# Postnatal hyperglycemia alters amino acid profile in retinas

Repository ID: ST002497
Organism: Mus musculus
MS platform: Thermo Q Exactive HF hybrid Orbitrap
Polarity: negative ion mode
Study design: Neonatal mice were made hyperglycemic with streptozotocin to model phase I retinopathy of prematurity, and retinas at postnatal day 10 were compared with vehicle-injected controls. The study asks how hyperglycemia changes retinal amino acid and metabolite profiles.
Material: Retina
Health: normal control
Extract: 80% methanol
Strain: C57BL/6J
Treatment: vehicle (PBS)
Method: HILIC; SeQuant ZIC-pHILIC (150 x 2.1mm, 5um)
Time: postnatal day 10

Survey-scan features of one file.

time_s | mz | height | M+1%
608 | 199.8042 | 7.8e4 | -
608 | 269.9617 | 5.8e4 | -
608 | 258.7326 | 4.5e4 | -
608 | 260.7301 | 4.2e4 | -
608 | 176.8251 | 3.9e4 | -
608 | 118.9506 | 3.2e4 | -
608 | 171.8306 | 3.2e4 | -
608 | 132.9194 | 2.2e4 | -
608 | 201.8013 | 2.2e4 | -
608 | 256.7348 | 1.8e4 | -
608 | 332.8591 | 1.5e4 | -
609 | 136.8764 | 7.1e4 | -
609 | 96.9856 | 7.0e4 | -
609 | 118.9171 | 6.6e4 | -
609 | 218.7773 | 5.8e4 | 18
609 | 138.8745 | 5.8e4 | -
609 | 209.9336 | 4.4e4 | -
609 | 370.0141 | 3.3e4 | -
609 | 262.7279 | 3.2e4 | -
609 | 134.0348 | 2.5e4 | -
609 | 182.8241 | 2.2e4 | -
609 | 290.9542 | 2.2e4 | -
609 | 268.9300 | 1.9e4 | -
609 | 140.8714 | 1.9e4 | -
609 | 226.9379 | 1.7e4 | -
609 | 137.8909 | 1.7e4 | -
609 | 211.9304 | 1.6e4 | -
609 | 154.8797 | 1.6e4 | -
610 | 172.8310 | 9.9e4 | -
610 | 167.8357 | 8.8e4 | -
610 | 174.0398 | 8.0e4 | -
610 | 130.9561 | 7.0e4 | -
610 | 163.0616 | 5.4e4 | -
610 | 330.9186 | 5.3e4 | 31
610 | 150.8856 | 5.0e4 | -
610 | 271.9596 | 4.7e4 | -
610 | 91.0290 | 4.5e4 | -
610 | 246.0569 | 4.3e4 | -
610 | 180.9900 | 3.6e4 | -
610 | 136.0505 | 3.3e4 | -
610 | 268.8008 | 3.3e4 | -
610 | 131.0352 | 3.3e4 | -
610 | 244.0225 | 3.2e4 | -
610 | 372.0121 | 3.1e4 | -
610 | 121.0508 | 3.0e4 | -
610 | 229.0549 | 2.9e4 | -
610 | 110.0348 | 2.8e4 | -
610 | 98.9833 | 2.7e4 | -
610 | 159.0662 | 2.7e4 | -
610 | 270.7978 | 2.5e4 | -
610 | 176.9037 | 1.7e4 | -
610 | 177.0773 | 1.6e4 | -
612 | 195.8100 | 1.2e5 | -
612 | 236.9623 | 1.1e5 | -
612 | 238.9603 | 9.5e4 | -
612 | 418.1121 | 6.2e4 | 15
612 | 210.8416 | 4.1e4 | -
612 | 152.8710 | 3.1e4 | -
612 | 171.8320 | 2.8e4 | -
612 | 288.9087 | 2.7e4 | -
612 | 266.8036 | 2.5e4 | -
612 | 176.0554 | 2.5e4 | -
612 | 212.8387 | 2.0e4 | -
612 | 314.9052 | 1.8e4 | -
612 | 280.1036 | 1.7e4 | -
612 | 154.8681 | 1.7e4 | -
612 | 248.0538 | 1.5e4 | -
612 | 329.9223 | 1.5e4 | -
613 | 117.0182 | 1.3e5 | -
613 | 136.8621 | 9.8e4 | -
613 | 245.0065 | 9.8e4 | -
613 | 74.9607 | 8.0e4 | -
613 | 161.0081 | 6.3e4 | -
613 | 152.8826 | 6.3e4 | -
613 | 286.9117 | 5.4e4 | -
613 | 176.8252 | 5.0e4 | -
613 | 312.9081 | 3.7e4 | -
613 | 247.0035 | 3.4e4 | -
613 | 138.8591 | 2.4e4 | -
613 | 158.0327 | 2.1e4 | -
613 | 246.0196 | 1.6e4 | -
613 | 308.9304 | 1.6e4 | -
615 | 226.9333 | 8.5e4 | -
615 | 96.9512 | 7.9e4 | -
615 | 262.9956 | 5.7e4 | -
615 | 135.8937 | 3.2e4 | -
615 | 76.9578 | 2.6e4 | -
615 | 222.8571 | 1.9e4 | -
615 | 89.0080 | 1.7e4 | -
616 | 134.8650 | 1.0e5 | -
616 | 136.8906 | 9.7e4 | -
616 | 227.0566 | 7.2e4 | -
616 | 114.0297 | 6.3e4 | -
616 | 260.9976 | 5.6e4 | -
616 | 242.0335 | 5.4e4 | -
616 | 272.9533 | 3.6e4 | -
616 | 285.0452 | 3.6e4 | -
616 | 351.0573 | 3.3e4 | -
616 | 98.9480 | 3.2e4 | -
616 | 366.0572 | 1.6e4 | -
